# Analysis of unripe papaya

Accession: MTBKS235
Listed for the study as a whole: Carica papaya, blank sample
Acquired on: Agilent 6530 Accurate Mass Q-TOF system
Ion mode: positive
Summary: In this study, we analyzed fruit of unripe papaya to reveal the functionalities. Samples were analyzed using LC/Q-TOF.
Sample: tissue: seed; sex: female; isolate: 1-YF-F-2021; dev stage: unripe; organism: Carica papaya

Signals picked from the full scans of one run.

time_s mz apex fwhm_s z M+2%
2231 516.418 1.4e3 12 - -
2233 428.376 1.3e3 7 - -
2234 384.341 1.9e3 4 - -
2234 366.371 1.2e3 11 - -
2236 698.577 1.5e3 2 - -
2236 130.049 1.7e3 4 - -
2237 572.434 1.2e3 8 - -
2237 449.326 1.4e3 9 - -
2237 193.145 1.3e3 18 - -
2237 712.593 1.3e3 8 - -
2237 396.452 1.4e3 10 - -
2238 193.149 1.2e3 3 - -
2238 384.343 2.5e3 9 1 -
2238 338.338 2.0e3 11 - -
2238 684.570 1.5e3 6 - -
2238 291.191 1.5e3 5 - -
2238 155.150 1.3e3 7 - -
2238 657.509 1.4e3 9 - -
2240 291.194 1.3e3 4 - -
2240 158.080 1.2e3 19 - -
2241 130.049 1.9e3 12 - -
2242 440.356 1.2e3 24 - -
2242 697.530 1.3e3 11 - -
2242 155.151 1.2e3 9 - -
2243 518.400 1.3e3 9 - -
2244 656.511 2.3e3 23 1 -
2244 163.131 2.9e3 28 - -
2245 656.513 2.2e3 3 - -
2245 179.069 1.7e3 7 - -
2247 656.520 1.9e3 6 - -
2247 227.180 1.2e3 12 - -
2247 616.460 1.3e3 10 - -
2247 704.516 1.2e3 4 - -
2249 684.573 1.7e3 8 - -
2249 427.371 2.8e3 28 - -
2249 712.597 1.4e3 7 - -
2249 670.551 1.3e3 12 - -
2249 172.097 2.1e3 6 - -
2249 399.233 1.4e3 11 - -
2249 663.459 1.2e3 3 1 -
2250 179.069 1.6e3 19 - -
2250 405.297 1.2e3 4 - -
2250 698.581 1.9e3 9 - -
2250 882.638 1.2e3 9 - -
2250 340.384 2.9e3 20 - -
2250 688.193 2.6e3 47 - -
2250 572.437 1.3e3 9 - -
2251 726.614 1.6e3 79 - -
2251 489.393 1.5e3 11 - -
2251 172.096 2.5e3 33 - -
2252 444.385 2.5e3 26 1 -
2252 130.050 1.6e3 10 - -
2252 741.624 1.2e3 17 - -
2254 630.389 1.2e3 2 - -
2255 449.328 1.5e3 19 2 -
2255 663.454 1.2e3 11 1 -
2256 712.599 1.3e3 3 - -
2257 682.627 3.8e3 38 - -
2257 432.191 1.3e3 5 - -
2257 684.582 1.7e3 6 - -
2258 452.341 1.3e3 2 1 -
2259 312.359 1.4e3 50 - -
2261 630.383 1.5e3 7 - -
2262 684.570 1.7e3 5 1 -
2262 158.080 1.3e3 6 - -
2262 663.449 1.2e3 3 - -
2262 489.393 1.4e3 7 - -
2263 572.433 1.2e3 7 - -
2263 630.377 1.6e3 16 - -
2264 433.327 2.3e3 62 - -
2264 122.095 1.3e3 50 - -
2265 712.601 1.2e3 1 - -
2265 489.395 1.2e3 4 - -
2265 684.581 1.4e3 3 - -
2265 340.387 2.1e3 1 - -
2266 427.372 2.7e3 2 - -
2266 846.686 3.1e3 43 - -
2266 684.569 1.7e3 2 - -
2266 230.245 1.3e3 24 - -
2266 867.665 1.3e3 25 - -
2266 660.483 1.2e3 8 - -
2266 882.637 1.5e3 28 1 -
2267 284.296 2.3e3 7 - -
2267 392.285 2.3e3 53 - -
2267 130.049 1.7e3 20 - -
2268 683.629 2.0e3 31 - -
2268 572.427 1.4e3 4 - -
2268 340.390 2.7e3 130 - -
2268 363.254 1.4e3 2 - -
2272 572.434 1.3e3 4 - -
2272 572.425 1.4e3 2 - -
2273 698.583 1.8e3 27 - -
2273 601.434 1.2e3 9 - -
2273 778.225 2.2e3 11 1 33
2273 663.457 1.4e3 16 - -
2274 712.596 1.4e3 13 - -
2274 776.225 3.3e3 12 - -
2274 866.662 2.2e3 48 - -
2274 356.275 1.2e3 5 1 -
2275 356.278 1.2e3 5 - -
2275 572.434 1.2e3 1 - -
2275 777.227 2.6e3 11 - -
2276 630.383 1.5e3 12 - -
2276 452.320 1.2e3 2 - -
2277 279.157 2.0e3 10 - -
2278 579.423 1.2e3 7 - -
2278 444.387 1.7e3 4 - -
2278 155.150 1.4e3 6 - -
2279 684.567 1.5e3 2 - -
2279 364.254 2.3e3 7 1 -
2280 572.425 1.5e3 10 - -
2280 130.052 1.3e3 2 - -
2281 684.575 1.6e3 2 - -
2281 882.637 1.4e3 15 - -
2282 427.372 2.5e3 24 1 -
2284 452.336 1.4e3 2 - -
2285 557.412 1.5e3 6 - -
2285 572.438 1.2e3 3 - -
2285 684.576 1.5e3 7 - -
2286 427.306 1.2e3 2 - -
2286 114.090 1.5e3 18 - -
2287 193.143 1.3e3 22 - -
2287 444.381 1.7e3 2 1 -
2287 155.149 1.3e3 10 - -
2287 572.430 1.2e3 5 - -
2287 758.216 1.2e3 41 - -
2288 310.306 1.2e3 4 - -
2288 444.386 1.8e3 6 - -
2289 449.331 1.4e3 15 - -
2289 405.300 1.4e3 5 - -
2289 712.596 1.3e3 10 - -
2289 193.143 1.2e3 2 - -
2289 163.130 3.0e3 83 - -
2290 489.394 1.2e3 19 - -
2291 605.442 1.4e3 2 - -
2291 312.359 1.4e3 48 - -
2291 427.306 1.3e3 3 - -
2291 172.096 1.9e3 14 - -
2291 991.818 1.2e3 13 - -
2292 663.456 1.4e3 16 - -
2292 758.213 1.2e3 27 - -
2293 427.368 2.6e3 2 - -
2293 535.399 1.7e3 9 - -
2295 444.387 1.6e3 3 - -
2296 513.386 2.0e3 7 2 -
2296 155.150 1.2e3 5 - -
2296 230.245 1.6e3 40 - -
2297 630.377 1.2e3 10 - -
2297 428.376 1.2e3 7 - -
2298 427.367 2.1e3 4 - -
2298 444.383 1.6e3 5 - -
2299 122.095 1.6e3 49 - -
2300 427.308 1.2e3 2 - -
2300 629.190 3.5e3 6 - -
2301 630.188 2.8e3 6 - -
2301 663.460 1.3e3 6 1 -
2301 698.585 1.8e3 21 - -
2301 491.372 1.7e3 10 - -
2301 992.821 1.3e3 13 - -
2302 631.186 1.2e3 6 - -
2302 427.372 2.2e3 11 - -
2303 155.146 1.2e3 1 - -
2303 449.331 1.3e3 9 - -
2303 444.388 1.7e3 22 - -
2305 684.562 1.6e3 2 - -
2305 364.253 1.5e3 9 - -
2305 155.148 1.2e3 8 - -
2305 172.096 1.9e3 22 - -
2305 427.369 2.6e3 17 - -
2305 392.284 2.4e3 22 - -
2305 684.569 2.1e3 11 1 -
2306 547.397 1.5e3 8 1 -
2307 364.254 1.4e3 5 - -
2308 179.069 1.3e3 20 - -
2308 992.822 1.5e3 25 - -
2308 312.357 1.2e3 2 - -
2308 698.584 1.7e3 18 1 -
2308 344.282 1.3e3 3 - -
2308 616.454 1.2e3 6 - -
2308 663.470 1.2e3 5 - -
2309 114.090 1.2e3 12 - -
2310 572.429 1.2e3 6 - -
2310 469.359 1.6e3 9 - -
2312 207.158 1.2e3 4 - -
2313 130.050 1.7e3 35 - -
2313 433.328 1.4e3 8 - -
2313 155.150 1.3e3 3 - -
2314 449.330 1.5e3 10 - -
2315 336.318 1.3e3 4 - -
2315 427.374 2.4e3 4 - -
2316 489.393 1.3e3 14 - -
2317 991.820 1.9e3 37 - -
2317 935.774 1.2e3 30 - -
2317 449.326 1.4e3 1 - -
2317 447.345 1.6e3 15 - -
2319 934.771 3.3e3 42 - -
2319 572.424 1.5e3 6 - -
2319 155.149 1.2e3 3 - -
2320 472.404 1.4e3 5 - -
2320 712.599 1.3e3 14 - -
